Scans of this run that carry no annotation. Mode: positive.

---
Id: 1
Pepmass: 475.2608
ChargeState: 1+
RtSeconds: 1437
mz_values: [419.1982, 363.1359, 401.1877, 345.1251, 307.0733, 289.0626, 363.2748, 321.2770, 109.1011, 149.0598, 239.1641, 123.1167, 431.2507, 460.3755]
intensity_values: [100.0, 75.0, 58.7, 49.0, 17.8, 12.9, 9.0, 3.2, 2.6, 2.5, 2.2, 2.1, 1.8, 1.6]

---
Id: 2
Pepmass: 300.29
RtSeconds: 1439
mz_values: [282.3054, 283.2294, 270.2916, 244.1867, 149.0799, 263.9718, 240.0998, 243.2187, 150.0541, 265.2003, 239.1168, 273.3220, 69.0746, 252.2979]
intensity_values: [100.0, 34.5, 18.6, 7.9, 5.5, 4.5, 4.3, 3.4, 3.4, 2.9, 1.8, 1.7, 1.5, 1.4]

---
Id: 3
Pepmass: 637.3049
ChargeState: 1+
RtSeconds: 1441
mz_values: [581.2425, 525.1806, 393.0868, 637.3010, 337.0241, 469.1187, 353.1882, 147.1172, 239.0473, 295.1095, 427.2807]
intensity_values: [100.0, 38.7, 15.9, 12.1, 7.4, 4.4, 4.2, 1.5, 1.2, 1.0, 1.0]

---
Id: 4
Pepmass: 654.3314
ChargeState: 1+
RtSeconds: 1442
mz_values: [310.2823, 309.2788, 311.2852, 283.2636, 598.2799, 133.0857, 295.1935, 313.2025, 95.0853, 134.0889, 383.7449, 370.1829, 93.0687, 226.8287]
intensity_values: [100.0, 78.2, 77.7, 56.2, 23.7, 11.7, 11.7, 7.9, 6.5, 4.8, 4.5, 4.5, 4.5, 4.5]

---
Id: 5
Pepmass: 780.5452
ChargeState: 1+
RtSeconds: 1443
mz_values: [309.2793, 227.2012, 171.1384, 133.0863, 111.0441, 155.0705, 99.0440, 199.1697]
intensity_values: [100.0, 18.9, 18.3, 4.1, 3.0, 2.6, 2.4, 2.0]

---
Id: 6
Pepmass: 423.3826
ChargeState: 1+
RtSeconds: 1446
mz_values: [109.1012, 123.1169, 151.1483, 95.0854, 137.1327, 405.3729, 137.0963, 97.1010, 111.0805, 121.1013, 149.1328, 111.1169, 163.1485, 139.1120]
intensity_values: [100.0, 69.3, 50.6, 45.0, 39.1, 36.7, 31.2, 30.0, 28.6, 27.1, 26.8, 25.5, 25.4, 21.7]

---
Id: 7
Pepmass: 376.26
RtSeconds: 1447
mz_values: [376.2599, 131.0702, 293.1861, 113.0599]
intensity_values: [100.0, 0.7, 0.7, 0.6]

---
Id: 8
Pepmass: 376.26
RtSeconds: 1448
mz_values: [131.0490, 358.3137, 359.2564, 357.4144, 302.2375, 293.3027, 85.1190, 341.3536, 331.3649, 99.1319, 149.1632, 320.3900, 137.1462, 127.1687]
intensity_values: [100.0, 62.0, 37.1, 19.2, 15.1, 14.5, 13.0, 12.3, 12.0, 11.4, 8.4, 7.2, 7.1, 6.0]

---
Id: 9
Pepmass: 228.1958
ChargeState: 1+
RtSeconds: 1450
mz_values: [175.1484, 193.1589, 210.1855, 228.1960, 95.0853, 109.1012, 211.1697, 97.1010, 133.1013, 151.1483, 119.0856, 137.0963, 147.1170, 149.1325]
intensity_values: [100.0, 61.3, 59.3, 56.3, 55.1, 49.5, 25.2, 18.9, 16.9, 14.8, 13.4, 11.1, 10.4, 10.3]

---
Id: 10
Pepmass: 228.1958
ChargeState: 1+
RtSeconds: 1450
mz_values: [211.1856, 193.1778, 175.1777, 210.2602, 151.1460, 109.1024, 95.0877, 129.1329, 135.0994, 155.1778, 192.1808, 115.1409, 111.1103, 133.1467]
intensity_values: [100.0, 90.2, 37.5, 16.6, 3.5, 3.3, 3.0, 2.2, 2.0, 1.9, 1.9, 1.5, 1.4, 1.2]

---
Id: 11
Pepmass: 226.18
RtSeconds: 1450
mz_values: [226.1806, 173.1326, 209.1539, 208.1699, 163.1484, 191.1434, 180.1749, 95.0854, 107.0855, 198.1855, 181.1589, 149.1327, 131.0858, 121.1012]
intensity_values: [100.0, 30.2, 21.2, 20.1, 13.8, 11.1, 9.0, 7.8, 7.2, 5.4, 4.4, 4.1, 4.0, 3.2]

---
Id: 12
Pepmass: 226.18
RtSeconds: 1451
mz_values: [208.1778, 209.1525, 191.1746, 163.1525, 198.2365, 149.1932, 107.1479, 147.1301, 190.2326, 169.1614, 181.2322]
intensity_values: [100.0, 62.1, 39.1, 4.2, 2.4, 2.2, 1.9, 1.6, 1.4, 1.2, 1.0]

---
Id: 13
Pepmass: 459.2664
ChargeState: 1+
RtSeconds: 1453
mz_values: [403.2039, 347.1410, 291.0786, 459.2635]
intensity_values: [100.0, 75.4, 25.6, 1.6]

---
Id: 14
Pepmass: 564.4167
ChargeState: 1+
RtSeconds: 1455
mz_values: [480.4189, 547.4977, 508.4344, 309.3267, 546.8795, 481.4218, 282.3407, 509.4132, 462.5156, 545.9086, 424.3661, 504.4691]
intensity_values: [100.0, 71.0, 41.8, 17.7, 17.6, 5.6, 4.4, 2.8, 2.6, 2.5, 2.1, 1.0]

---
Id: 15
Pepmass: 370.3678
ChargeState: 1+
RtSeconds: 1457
mz_values: [370.3671, 352.3576, 106.0862, 309.2790, 342.3643, 341.3614, 324.3260, 327.3449, 267.2674, 99.0805, 123.1168, 335.2943, 111.1173, 282.3151]
intensity_values: [100.0, 57.3, 26.7, 26.4, 15.6, 10.8, 10.7, 4.1, 3.8, 3.6, 3.2, 2.9, 2.6, 2.5]

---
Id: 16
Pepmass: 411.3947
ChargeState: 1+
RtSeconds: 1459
mz_values: [393.3229, 355.2260, 394.3687, 351.3821, 289.2217, 375.3935, 365.4461, 369.3024, 149.0806, 323.2745, 337.3767, 353.4071, 383.1822, 299.2705]
intensity_values: [100.0, 54.4, 19.1, 18.9, 18.5, 12.0, 7.6, 7.3, 6.9, 6.5, 6.4, 5.7, 4.9, 4.7]

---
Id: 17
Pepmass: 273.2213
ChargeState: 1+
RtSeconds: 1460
mz_values: [255.1994, 201.1501, 217.2286, 245.2679, 135.0700, 203.1703, 189.1994, 177.1247, 147.1611, 231.2250, 173.1976, 133.1460, 215.2613, 256.2025]
intensity_values: [100.0, 61.4, 50.5, 28.3, 23.4, 19.6, 14.8, 14.3, 13.1, 12.2, 11.7, 10.5, 9.8, 8.9]

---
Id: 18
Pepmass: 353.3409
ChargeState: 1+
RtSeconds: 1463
mz_values: [109.1012, 123.1170, 151.1484, 111.1168, 137.1328, 95.0854, 97.1011, 191.1799, 149.1328, 165.1641, 127.1120, 125.1326, 193.1956, 163.1483]
intensity_values: [100.0, 79.9, 63.9, 53.7, 51.0, 43.6, 42.6, 34.2, 34.1, 19.0, 18.3, 16.3, 15.4, 11.9]

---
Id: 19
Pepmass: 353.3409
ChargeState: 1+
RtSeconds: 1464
mz_values: [151.1689, 317.3582, 193.2260, 109.1273, 123.1097, 165.1451, 191.2312, 137.1327, 95.1122, 179.2185, 111.1149, 233.2167, 275.2906, 125.1092]
intensity_values: [100.0, 79.0, 78.4, 70.8, 64.6, 48.8, 47.8, 47.7, 38.2, 28.0, 25.1, 24.6, 24.5, 20.2]

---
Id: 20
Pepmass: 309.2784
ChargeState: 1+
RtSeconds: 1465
mz_values: [291.2830, 273.2707, 165.1762, 183.1824, 225.1829, 207.1892, 179.1845, 123.1327, 137.1183, 151.1356, 197.1564, 193.2032, 109.1203, 211.1727]
intensity_values: [100.0, 22.1, 20.2, 12.6, 12.0, 11.4, 10.7, 8.6, 8.6, 7.9, 7.5, 6.9, 6.7, 5.9]

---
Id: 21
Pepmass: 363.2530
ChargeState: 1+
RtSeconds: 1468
mz_values: [345.2909, 247.0765, 99.1087, 265.1171, 149.1091, 307.1928, 305.2800, 279.3032, 327.3559, 123.1096, 293.3073, 251.2252, 237.2468, 137.1132]
intensity_values: [100.0, 99.4, 59.6, 38.6, 21.7, 18.3, 15.1, 12.6, 12.4, 10.9, 10.9, 9.7, 8.9, 8.4]

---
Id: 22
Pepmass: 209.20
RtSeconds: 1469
mz_values: [191.1213, 173.1787, 149.0523, 167.0743, 163.1532, 95.1006, 192.1731, 125.1468, 127.1384, 166.1814, 109.1439, 165.1805, 131.1552, 99.0754]
intensity_values: [100.0, 47.9, 43.9, 29.8, 12.7, 6.3, 4.8, 3.9, 2.9, 2.9, 2.6, 2.4, 2.2, 1.3]

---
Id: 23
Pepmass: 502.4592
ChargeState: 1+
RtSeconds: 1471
mz_values: [390.4066, 363.3766, 389.4649, 485.4985, 140.1366, 251.2700, 484.5507, 391.3932, 277.3000, 467.4066]
intensity_values: [100.0, 50.1, 10.3, 8.8, 7.5, 5.0, 4.5, 1.8, 1.5, 1.1]

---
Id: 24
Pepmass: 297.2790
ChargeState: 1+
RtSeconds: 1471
mz_values: [297.2786, 279.2686, 109.1013, 95.0853, 97.1011, 111.1168, 123.1170, 279.2322, 149.1333, 135.1173, 121.1012, 177.1640, 137.1328, 163.1481]
intensity_values: [100.0, 9.5, 7.5, 6.9, 6.0, 5.1, 4.3, 4.2, 3.4, 3.3, 3.3, 2.7, 2.7, 2.6]

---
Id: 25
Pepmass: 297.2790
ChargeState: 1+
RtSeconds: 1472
mz_values: [279.2543, 265.3235, 261.2761, 227.2042, 241.2002, 199.2255, 185.1048, 251.2470, 171.0947, 247.3074, 157.0999, 279.9502, 255.2369, 169.1013]
intensity_values: [100.0, 32.6, 27.0, 14.0, 13.5, 12.7, 10.0, 8.8, 6.9, 6.6, 5.9, 5.0, 4.9, 4.2]

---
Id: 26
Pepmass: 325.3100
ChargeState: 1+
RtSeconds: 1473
mz_values: [325.3091, 109.1011, 123.1168, 95.0854, 97.1010, 137.1327, 307.3005, 111.1167, 163.1487, 165.1642, 151.1481, 149.1326, 121.1014, 289.2889]
intensity_values: [100.0, 26.0, 25.8, 24.5, 17.8, 16.1, 13.3, 12.4, 10.2, 9.9, 9.3, 8.4, 8.1, 7.6]

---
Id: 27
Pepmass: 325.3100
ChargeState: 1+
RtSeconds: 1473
mz_values: [307.2828, 289.2928, 123.0892, 137.1181, 165.2071, 308.2848, 163.1810, 267.2739, 205.1808, 179.2289, 97.1285, 191.1507, 280.2174, 125.1178]
intensity_values: [100.0, 22.4, 11.8, 8.3, 7.9, 7.6, 5.1, 5.0, 4.4, 4.2, 3.9, 3.8, 3.5, 3.3]

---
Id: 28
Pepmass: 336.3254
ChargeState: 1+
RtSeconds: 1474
mz_values: [336.3273, 319.3001, 301.2893, 109.1012, 95.0855, 123.1170, 97.1011, 135.1171, 224.1875, 111.1169, 121.1012, 114.0914, 175.1487, 161.1328]
intensity_values: [100.0, 85.2, 50.2, 16.4, 15.6, 14.6, 12.4, 9.9, 9.6, 8.8, 8.2, 7.5, 7.0, 7.0]

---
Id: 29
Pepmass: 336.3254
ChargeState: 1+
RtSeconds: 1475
mz_values: [319.3558, 301.2994, 224.2671, 240.2961, 252.2153, 266.2949, 238.2592, 254.3202, 235.2765, 226.2772, 280.3142, 198.1046, 142.0935, 196.2354]
intensity_values: [100.0, 36.4, 6.9, 5.9, 5.3, 5.0, 4.8, 4.8, 4.3, 4.1, 3.8, 3.5, 2.7, 2.5]

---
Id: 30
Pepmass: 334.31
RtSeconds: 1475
mz_values: [334.3104, 180.1749, 166.1594, 95.0854, 141.1277, 316.3001, 109.1012, 127.1119, 306.3158, 123.1169, 155.1433, 208.1699, 169.1590, 222.1855]
intensity_values: [100.0, 51.0, 36.3, 21.7, 19.9, 19.5, 18.7, 16.6, 16.2, 14.2, 13.0, 12.7, 11.2, 9.9]

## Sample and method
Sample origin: Homo sapiens
Acquired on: LTQ Orbitrap Velos
Treatment: mock infection
Material: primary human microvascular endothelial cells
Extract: MPLEx chloroform phase (lipids)
Method: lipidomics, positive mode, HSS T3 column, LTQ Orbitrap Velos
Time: 36 h
Dataset: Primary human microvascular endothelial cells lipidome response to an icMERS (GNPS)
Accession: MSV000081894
